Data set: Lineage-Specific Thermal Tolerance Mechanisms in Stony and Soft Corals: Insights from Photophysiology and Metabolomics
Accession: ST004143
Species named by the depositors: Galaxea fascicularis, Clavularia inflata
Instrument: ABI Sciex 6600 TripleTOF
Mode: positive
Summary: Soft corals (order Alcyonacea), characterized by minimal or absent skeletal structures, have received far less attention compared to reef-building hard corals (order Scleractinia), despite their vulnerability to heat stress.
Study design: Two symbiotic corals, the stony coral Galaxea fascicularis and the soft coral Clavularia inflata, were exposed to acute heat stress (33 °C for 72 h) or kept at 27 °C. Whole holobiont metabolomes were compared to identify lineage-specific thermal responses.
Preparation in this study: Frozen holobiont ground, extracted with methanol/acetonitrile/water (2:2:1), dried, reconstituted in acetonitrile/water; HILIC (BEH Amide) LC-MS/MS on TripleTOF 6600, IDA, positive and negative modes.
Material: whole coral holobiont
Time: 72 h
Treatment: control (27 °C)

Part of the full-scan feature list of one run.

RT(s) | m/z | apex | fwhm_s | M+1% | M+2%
43 | 299.124 | 4.3e6 | 8 | - | -
43 | 635.256 | 3.9e6 | 11 | - | -
43 | 517.194 | 3.1e6 | 7 | - | -
43 | 915.362 | 2.6e6 | 9 | - | -
43 | 577.220 | 2.4e6 | 11 | - | -
43 | 581.322 | 2.1e6 | 5 | - | -
43 | 356.352 | 7.2e6 | 5 | - | -
43 | 578.175 | 4.8e6 | 12 | - | -
43 | 310.238 | 4.2e6 | 9 | - | -
43 | 510.207 | 3.4e6 | 6 | - | -
43 | 721.545 | 2.9e6 | 6 | - | -
43 | 592.190 | 2.6e6 | 11 | - | -
43 | 571.202 | 2.6e6 | 10 | - | -
43 | 272.201 | 2.5e6 | 5 | - | -
43 | 929.378 | 2.4e6 | 11 | - | -
43 | 766.288 | 2.4e6 | 11 | - | -
43 | 385.162 | 2.2e6 | 7 | - | -
44 | 145.061 | 8.5e6 | 4 | - | -
44 | 193.024 | 8.0e6 | 5 | - | -
44 | 558.489 | 5.0e6 | 7 | - | -
44 | 737.289 | 4.6e6 | 6 | - | -
44 | 113.035 | 4.0e6 | 3 | - | -
44 | 282.279 | 2.0e6 | 4 | - | -
45 | 385.180 | 3.6e6 | 8 | - | -
45 | 600.469 | 3.3e6 | 3 | - | -
45 | 745.355 | 2.4e6 | 5 | - | -
45 | 784.297 | 2.2e6 | 7 | - | -
45 | 403.369 | 2.2e6 | 3 | - | -
45 | 303.119 | 1.1e7 | 5 | - | -
45 | 723.273 | 5.7e6 | 3 | - | -
45 | 300.290 | 4.5e6 | 5 | - | -
45 | 374.363 | 4.0e6 | 5 | - | -
45 | 111.055 | 2.9e6 | 11 | - | -
45 | 591.408 | 2.0e6 | 4 | - | -
45 | 842.285 | 1.7e6 | 13 | - | -
45 | 230.103 | 1.5e6 | 5 | - | -
46 | 257.077 | 8.6e6 | 4 | - | -
46 | 433.182 | 4.5e6 | 9 | - | -
46 | 572.438 | 2.6e6 | 4 | - | -
46 | 225.051 | 2.5e6 | 3 | - | -
47 | 608.257 | 5.1e6 | 4 | - | -
47 | 400.415 | 3.5e6 | 7 | - | -
47 | 385.273 | 1.8e6 | 5 | - | -
47 | 133.076 | 1.4e6 | 5 | - | -
47 | 687.249 | 1.6e7 | 14 | - | -
47 | 394.161 | 1.5e7 | 4 | - | -
47 | 598.225 | 7.8e6 | 5 | - | -
47 | 612.240 | 7.0e6 | 5 | - | -
47 | 405.151 | 5.7e6 | 3 | - | -
47 | 644.495 | 5.3e6 | 4 | - | -
47 | 355.248 | 2.2e6 | 4 | - | -
48 | 386.399 | 8.7e6 | 5 | 27 | -
48 | 717.238 | 7.1e6 | 14 | - | -
48 | 378.167 | 4.5e6 | 7 | - | -
48 | 346.332 | 4.2e6 | 5 | - | -
48 | 599.370 | 2.8e6 | 5 | - | -
48 | 772.533 | 2.6e6 | 3 | - | -
48 | 284.124 | 2.1e6 | 3 | - | -
48 | 370.368 | 2.1e6 | 3 | - | -
48 | 703.270 | 2.0e6 | 6 | - | -
48 | 828.271 | 1.8e6 | 3 | - | -
48 | 806.338 | 1.6e6 | 9 | - | -
48 | 689.255 | 1.4e6 | 4 | - | -
48 | 123.067 | 1.3e6 | 3 | - | -
49 | 294.243 | 7.8e6 | 52 | - | -
49 | 616.466 | 4.5e6 | 2 | - | -
49 | 245.113 | 1.4e6 | 3 | - | -
49 | 538.375 | 7.8e6 | 3 | 31 | -
49 | 688.521 | 7.4e6 | 3 | - | -
49 | 817.486 | 4.7e6 | 4 | - | -
49 | 438.358 | 4.4e6 | 6 | 33 | -
49 | 819.501 | 3.7e6 | 5 | 54 | -
49 | 617.461 | 2.4e6 | 3 | - | -
49 | 299.107 | 2.0e6 | 9 | - | -
49 | 361.275 | 1.5e6 | 5 | - | -
49 | 157.101 | 1.5e6 | 10 | - | -
50 | 611.467 | 1.4e7 | 3 | 38 | -
50 | 494.384 | 7.8e6 | 4 | 35 | -
50 | 337.274 | 7.5e6 | 4 | - | -
50 | 257.190 | 7.2e6 | 3 | - | -
50 | 241.195 | 5.9e6 | 3 | - | -
50 | 589.426 | 5.6e6 | 3 | - | -
50 | 239.180 | 5.0e6 | 3 | - | -
50 | 613.482 | 3.6e6 | 3 | - | -
50 | 353.269 | 3.1e6 | 4 | - | -
50 | 175.148 | 2.5e6 | 7 | - | -
50 | 137.060 | 2.0e6 | 7 | - | -
50 | 454.126 | 1.5e6 | 3 | - | -
51 | 732.547 | 9.8e6 | 2 | - | -
51 | 301.216 | 9.3e6 | 5 | 24 | -
51 | 791.471 | 8.1e6 | 3 | 47 | -
51 | 660.490 | 7.9e6 | 3 | - | -
51 | 319.227 | 7.6e6 | 5 | - | -
51 | 259.206 | 6.5e6 | 3 | - | -
51 | 793.485 | 5.6e6 | 3 | - | -
51 | 313.274 | 5.0e6 | 3 | - | -
51 | 145.101 | 1.5e6 | 3 | - | -
51 | 305.211 | 1.4e7 | 3 | - | -
51 | 399.140 | 1.3e7 | 4 | - | -
51 | 160.097 | 5.0e6 | 5 | - | -
51 | 409.331 | 3.7e6 | 5 | - | -
51 | 277.216 | 3.4e6 | 4 | - | -
51 | 501.172 | 2.0e6 | 4 | - | -
52 | 312.119 | 1.4e7 | 3 | - | -
52 | 704.516 | 7.7e6 | 3 | - | -
52 | 155.011 | 6.3e6 | 6 | - | -
52 | 284.088 | 6.0e6 | 3 | - | -
52 | 375.290 | 5.3e6 | 5 | 28 | -
52 | 469.194 | 4.4e6 | 7 | - | -
52 | 751.266 | 3.2e6 | 3 | - | -
52 | 254.129 | 3.1e6 | 13 | - | -
52 | 357.129 | 2.5e6 | 5 | - | -
52 | 193.061 | 2.3e6 | 4 | - | -
52 | 268.300 | 1.8e6 | 4 | - | -
53 | 405.277 | 1.2e7 | 5 | 24 | -
53 | 359.295 | 1.1e7 | 4 | 24 | -
53 | 333.166 | 9.7e6 | 3 | - | -
53 | 98.984 | 6.0e6 | 6 | - | -
53 | 362.327 | 6.0e6 | 8 | 22 | -
53 | 776.573 | 5.5e6 | 3 | - | -
53 | 422.303 | 4.6e6 | 5 | 45 | -
53 | 331.300 | 3.0e6 | 5 | - | -
53 | 279.232 | 2.8e6 | 4 | - | -
53 | 597.394 | 2.6e6 | 3 | - | -
53 | 357.279 | 2.2e6 | 5 | - | -
53 | 487.157 | 1.7e6 | 6 | - | -
53 | 409.295 | 1.5e6 | 3 | - | -
53 | 175.112 | 1.3e6 | 5 | - | -
53 | 397.295 | 5.3e6 | 4 | - | -
53 | 319.304 | 5.0e6 | 7 | - | -
53 | 349.310 | 3.1e6 | 5 | - | -
53 | 615.405 | 2.8e6 | 3 | - | -
53 | 307.227 | 2.6e6 | 5 | - | -
53 | 330.170 | 2.1e6 | 3 | - | -
53 | 314.135 | 2.0e6 | 3 | - | -
53 | 256.264 | 1.7e6 | 5 | - | -
53 | 276.281 | 1.5e6 | 5 | - | -
53 | 372.177 | 1.5e6 | 3 | - | -
54 | 393.300 | 8.3e6 | 5 | 28 | -
54 | 363.289 | 6.8e6 | 5 | 29 | -
54 | 340.114 | 4.7e6 | 3 | - | -
54 | 748.542 | 4.7e6 | 3 | 47 | -
54 | 322.103 | 3.5e6 | 3 | - | -
54 | 179.143 | 3.1e6 | 7 | - | -
54 | 444.161 | 2.6e6 | 6 | - | -
54 | 631.436 | 2.0e6 | 5 | - | -
54 | 347.258 | 7.6e6 | 9 | 25 | -
54 | 249.185 | 5.1e6 | 4 | - | -
54 | 820.600 | 3.7e6 | 3 | - | -
54 | 273.108 | 3.6e6 | 5 | - | -
54 | 588.412 | 3.3e6 | 3 | - | -
54 | 605.421 | 2.7e6 | 8 | - | -
54 | 295.238 | 2.7e6 | 3 | - | -
54 | 329.248 | 2.5e6 | 7 | - | -
54 | 231.174 | 2.3e6 | 4 | - | -
54 | 496.265 | 2.1e6 | 7 | - | -
54 | 295.190 | 1.8e6 | 3 | - | -
54 | 195.138 | 1.8e6 | 9 | - | -
54 | 373.274 | 1.8e6 | 10 | - | -
54 | 291.196 | 1.1e6 | 7 | - | -
55 | 385.124 | 8.0e6 | 7 | 19 | -
55 | 225.087 | 5.6e6 | 4 | - | -
55 | 179.045 | 4.8e6 | 4 | - | -
55 | 293.211 | 4.7e6 | 6 | - | -
55 | 165.030 | 2.9e6 | 6 | - | -
55 | 151.050 | 2.2e6 | 3 | - | -
55 | 405.261 | 2.2e6 | 4 | - | -
55 | 181.122 | 2.0e6 | 11 | - | -
55 | 316.103 | 1.7e6 | 3 | - | -
55 | 266.114 | 1.6e6 | 3 | - | -
55 | 379.284 | 1.6e6 | 6 | - | -
55 | 343.113 | 1.3e6 | 5 | - | -
55 | 266.998 | 1.2e6 | 3 | - | -
55 | 675.270 | 1.2e6 | 4 | - | -
56 | 189.087 | 5.3e6 | 5 | - | -
56 | 321.279 | 4.1e6 | 5 | - | -
56 | 303.268 | 3.5e6 | 5 | - | -
56 | 251.201 | 3.1e6 | 5 | - | -
56 | 411.190 | 2.6e6 | 6 | - | -
56 | 473.177 | 2.3e6 | 5 | - | -
56 | 174.987 | 1.6e6 | 7 | - | -
56 | 631.341 | 1.3e6 | 3 | - | -
56 | 970.552 | 1.1e6 | 6 | - | -
56 | 240.098 | 1.1e6 | 5 | - | -
56 | 331.263 | 1.2e7 | 6 | 23 | -
56 | 792.567 | 3.2e6 | 4 | - | -
56 | 596.414 | 1.7e6 | 7 | - | -
56 | 600.241 | 1.6e6 | 4 | - | -
56 | 293.284 | 1.5e6 | 3 | - | -
56 | 207.124 | 1.3e6 | 7 | - | -
56 | 956.557 | 1.2e6 | 5 | - | -
56 | 542.199 | 1.1e6 | 6 | - | -
56 | 336.262 | 1.1e6 | 5 | - | -
57 | 369.264 | 6.2e6 | 5 | - | -
57 | 574.432 | 4.2e6 | 10 | 39 | -
57 | 311.237 | 1.7e6 | 7 | - | -
57 | 304.123 | 1.3e6 | 7 | - | -
58 | 434.322 | 1.1e7 | 5 | 45 | -
58 | 430.183 | 9.5e6 | 3 | 24 | -
58 | 97.040 | 5.0e6 | 5 | - | -
58 | 403.284 | 4.8e6 | 7 | 31 | -
58 | 425.809 | 3.6e6 | 4 | - | -
58 | 456.198 | 2.5e6 | 3 | - | -
58 | 640.440 | 2.3e6 | 3 | - | -
58 | 371.109 | 1.9e6 | 7 | - | -
58 | 864.625 | 1.8e6 | 3 | - | -
58 | 582.364 | 1.8e6 | 5 | - | -
58 | 618.458 | 1.7e6 | 3 | - | -
58 | 784.296 | 1.6e6 | 7 | - | -
58 | 306.097 | 1.3e6 | 3 | - | -
58 | 946.550 | 1.2e6 | 8 | - | -
58 | 151.087 | 1.2e6 | 9 | - | -
58 | 850.610 | 1.5e7 | 5 | 52 | 16
58 | 317.135 | 7.2e6 | 7 | 14 | -
58 | 429.203 | 6.1e6 | 6 | - | -
58 | 344.145 | 5.8e6 | 6 | - | -
58 | 429.373 | 5.7e6 | 4 | - | -
58 | 464.239 | 5.6e6 | 7 | 25 | -
58 | 353.269 | 4.4e6 | 11 | - | -
58 | 261.108 | 3.5e6 | 5 | - | -
58 | 428.365 | 2.7e6 | 3 | - | -
58 | 235.092 | 2.6e6 | 6 | - | -
58 | 626.425 | 2.1e6 | 3 | - | -
58 | 561.417 | 2.1e6 | 4 | - | -
58 | 243.098 | 1.7e6 | 6 | - | -
58 | 427.314 | 1.3e6 | 3 | - | -
58 | 550.253 | 1.2e6 | 14 | - | -
59 | 355.248 | 9.7e6 | 5 | 21 | -
59 | 321.243 | 7.1e6 | 9 | 20 | -
59 | 452.239 | 5.8e6 | 5 | 23 | -
59 | 219.098 | 5.5e6 | 7 | - | -
59 | 338.135 | 4.8e6 | 6 | - | -
59 | 171.076 | 2.9e6 | 6 | - | -
59 | 560.416 | 2.3e6 | 7 | - | -
59 | 604.442 | 2.0e6 | 3 | - | -
59 | 201.088 | 1.8e6 | 55 | - | -
59 | 205.122 | 1.7e6 | 4 | - | -
59 | 417.297 | 1.5e6 | 5 | - | -
59 | 210.076 | 1.5e6 | 4 | - | -
59 | 413.119 | 1.4e6 | 5 | - | -
60 | 168.066 | 1.5e7 | 5 | 12 | -
60 | 590.427 | 1.5e7 | 4 | 35 | -
60 | 612.409 | 1.4e7 | 4 | 37 | -
60 | 126.055 | 1.3e7 | 6 | - | -
60 | 237.064 | 7.9e6 | 6 | - | -
60 | 417.202 | 3.2e6 | 7 | - | -
60 | 108.045 | 2.4e6 | 4 | - | -
60 | 836.594 | 1.9e6 | 4 | - | -
60 | 628.383 | 1.7e6 | 3 | - | -
60 | 463.343 | 1.6e6 | 4 | - | -
60 | 292.129 | 1.6e6 | 7 | - | -
60 | 295.246 | 1.5e6 | 45 | - | -
60 | 305.134 | 1.3e6 | 6 | - | -
60 | 394.304 | 1.2e6 | 3 | - | -
60 | 198.077 | 1.1e6 | 5 | - | -
60 | 944.575 | 1.1e6 | 6 | - | -
60 | 100.076 | 4.9e6 | 7 | - | -
60 | 257.124 | 3.5e6 | 7 | - | -
60 | 569.384 | 2.9e6 | 12 | 45 | -
60 | 239.061 | 2.5e6 | 6 | - | -
60 | 227.103 | 1.9e6 | 13 | - | -
60 | 498.173 | 1.8e6 | 8 | - | -
60 | 204.100 | 1.6e6 | 7 | - | -
60 | 598.395 | 1.4e6 | 3 | - | -
61 | 245.113 | 3.0e6 | 5 | - | -
61 | 659.246 | 1.2e6 | 5 | - | -
62 | 456.335 | 1.0e7 | 6 | 56 | -
62 | 894.636 | 9.1e6 | 5 | 45 | 15
62 | 137.071 | 6.5e6 | 16 | - | -
62 | 79.021 | 3.3e6 | 5 | - | -
62 | 447.822 | 3.3e6 | 5 | - | -
62 | 528.183 | 1.7e6 | 11 | - | -
62 | 449.326 | 1.6e6 | 5 | - | -
62 | 406.353 | 1.2e6 | 4 | - | -
62 | 126.066 | 1.2e6 | 3 | - | -
62 | 438.156 | 1.1e6 | 5 | - | -
62 | 438.358 | 7.4e6 | 3 | 31 | -
62 | 289.103 | 6.4e6 | 6 | - | -
62 | 339.253 | 5.2e6 | 9 | 26 | -
62 | 397.295 | 3.2e6 | 5 | - | -
62 | 474.198 | 1.4e6 | 20 | - | -
62 | 618.582 | 1.1e6 | 12 | - | -
62 | 572.504 | 1.1e6 | 7 | - | -
63 | 568.383 | 5.3e6 | 10 | - | -
63 | 780.635 | 2.8e6 | 16 | - | -
63 | 408.152 | 1.5e6 | 4 | - | -
64 | 546.401 | 1.4e7 | 11 | 33 | -
64 | 304.263 | 2.4e6 | 5 | - | -
64 | 453.150 | 2.3e6 | 8 | - | -
64 | 381.129 | 1.1e6 | 3 | - | -
64 | 356.352 | 1.2e7 | 6 | 19 | -
64 | 317.211 | 1.0e7 | 11 | 22 | -
64 | 315.196 | 8.4e6 | 6 | 28 | -
64 | 485.356 | 2.1e6 | 4 | - | -
64 | 355.114 | 1.3e6 | 3 | - | -
64 | 339.119 | 1.2e6 | 6 | - | -
64 | 884.556 | 1.2e6 | 4 | - | -
64 | 918.556 | 1.1e6 | 6 | - | -
65 | 351.217 | 1.2e7 | 5 | 20 | -
65 | 333.206 | 8.4e6 | 5 | 22 | -
65 | 482.395 | 4.7e6 | 19 | - | -
65 | 469.835 | 3.9e6 | 5 | 53 | -
65 | 253.145 | 3.0e6 | 26 | - | -
65 | 466.182 | 2.9e6 | 40 | - | -
65 | 435.324 | 2.5e6 | 10 | - | -
65 | 373.199 | 1.9e6 | 5 | - | -
65 | 438.224 | 1.7e6 | 7 | - | -
65 | 249.185 | 1.6e6 | 5 | - | -
65 | 781.638 | 1.6e6 | 18 | - | -
65 | 360.375 | 1.3e6 | 6 | - | -
65 | 219.138 | 1.3e6 | 5 | - | -
66 | 604.567 | 7.9e6 | 15 | - | -
66 | 421.308 | 5.1e6 | 9 | - | -
66 | 305.211 | 4.5e6 | 5 | - | -
66 | 938.662 | 4.0e6 | 6 | 64 | -
66 | 784.631 | 3.1e6 | 14 | 54 | -
66 | 389.267 | 3.0e6 | 6 | - | -
66 | 497.225 | 2.4e6 | 6 | - | -
66 | 293.211 | 2.4e6 | 6 | - | -
66 | 126.103 | 2.0e6 | 14 | - | -
66 | 178.109 | 1.7e6 | 25 | - | -
66 | 321.279 | 1.5e6 | 5 | - | -
66 | 332.267 | 1.4e6 | 7 | - | -
66 | 136.062 | 1.4e6 | 8 | - | -
66 | 164.082 | 1.3e6 | 54 | - | -
66 | 131.086 | 1.3e6 | 12 | - | -
66 | 331.283 | 1.3e6 | 3 | - | -
66 | 187.148 | 1.3e6 | 5 | - | -
66 | 161.096 | 1.2e6 | 9 | - | -
66 | 175.112 | 1.2e6 | 4 | - | -
66 | 465.347 | 1.2e6 | 5 | - | -
66 | 289.214 | 1.2e6 | 5 | - | -
66 | 676.233 | 1.2e6 | 9 | - | -
66 | 765.283 | 1.2e6 | 10 | - | -
66 | 269.226 | 1.2e6 | 7 | - | -
66 | 592.191 | 1.2e6 | 30 | - | -
66 | 302.220 | 1.1e6 | 8 | - | -
66 | 228.125 | 1.1e6 | 5 | - | -
66 | 456.388 | 1.1e6 | 11 | - | -
66 | 139.087 | 3.4e6 | 9 | - | -
66 | 195.123 | 3.1e6 | 7 | - | -
66 | 806.615 | 2.0e6 | 15 | - | -
66 | 303.268 | 1.5e6 | 5 | - | -
66 | 494.177 | 1.3e6 | 11 | - | -
66 | 261.221 | 1.3e6 | 5 | - | -
66 | 251.201 | 1.2e6 | 5 | - | -
67 | 533.273 | 6.2e6 | 7 | - | -
67 | 259.206 | 5.9e6 | 9 | - | -
67 | 752.603 | 5.7e6 | 14 | 52 | -
67 | 530.333 | 5.2e6 | 7 | 27 | -
67 | 493.280 | 4.8e6 | 8 | 35 | -
67 | 586.556 | 4.8e6 | 14 | 46 | -
67 | 402.395 | 2.0e6 | 5 | - | -
67 | 161.133 | 1.5e6 | 11 | - | -
67 | 213.164 | 1.5e6 | 6 | - | -
67 | 187.107 | 1.3e6 | 3 | - | -
67 | 117.070 | 1.3e6 | 9 | - | -
67 | 532.385 | 1.1e6 | 4 | - | -
68 | 429.274 | 1.4e7 | 7 | 22 | -
68 | 813.578 | 7.4e6 | 5 | 49 | -
68 | 275.201 | 5.2e6 | 9 | - | -
68 | 378.166 | 5.1e6 | 7 | - | -
68 | 535.288 | 4.5e6 | 8 | 40 | -
68 | 123.055 | 4.0e6 | 5 | - | -
68 | 455.385 | 3.7e6 | 17 | - | -
68 | 605.570 | 3.2e6 | 15 | - | -
68 | 495.296 | 3.2e6 | 8 | - | -
68 | 448.320 | 2.5e6 | 11 | - | -
68 | 799.562 | 2.4e6 | 5 | - | -
68 | 359.220 | 2.3e6 | 11 | - | -
68 | 185.082 | 2.2e6 | 66 | - | -
68 | 471.341 | 2.2e6 | 5 | 64 | -
68 | 450.335 | 2.1e6 | 7 | - | -
68 | 175.148 | 1.9e6 | 10 | - | -
68 | 445.248 | 1.7e6 | 3 | - | -
68 | 345.243 | 1.7e6 | 5 | - | -
68 | 134.081 | 1.7e6 | 6 | - | -
68 | 175.087 | 1.6e6 | 12 | - | -
68 | 258.193 | 1.5e6 | 7 | - | -
68 | 483.399 | 1.5e6 | 15 | - | -
68 | 394.137 | 1.5e6 | 3 | - | -
68 | 283.206 | 1.3e6 | 9 | - | -
68 | 698.261 | 1.3e6 | 3 | - | -
68 | 441.369 | 1.2e6 | 9 | - | -
68 | 169.101 | 1.1e6 | 6 | - | -
68 | 146.071 | 1.1e6 | 11 | - | -
68 | 155.010 | 1.4e7 | 8 | - | -
68 | 438.335 | 5.4e6 | 7 | - | -
68 | 451.329 | 3.2e6 | 7 | - | -
68 | 413.155 | 2.5e6 | 11 | - | -
68 | 293.161 | 2.4e6 | 7 | - | -
68 | 507.370 | 2.3e6 | 4 | 67 | -
68 | 590.551 | 2.1e6 | 14 | 48 | -
68 | 481.201 | 2.1e6 | 53 | - | -
68 | 276.269 | 1.8e6 | 12 | - | -
68 | 451.256 | 1.8e6 | 6 | - | -
68 | 638.440 | 1.7e6 | 7 | - | -
68 | 738.589 | 1.6e6 | 14 | 60 | -
68 | 724.572 | 1.6e6 | 11 | - | -
68 | 572.541 | 1.5e6 | 10 | - | -
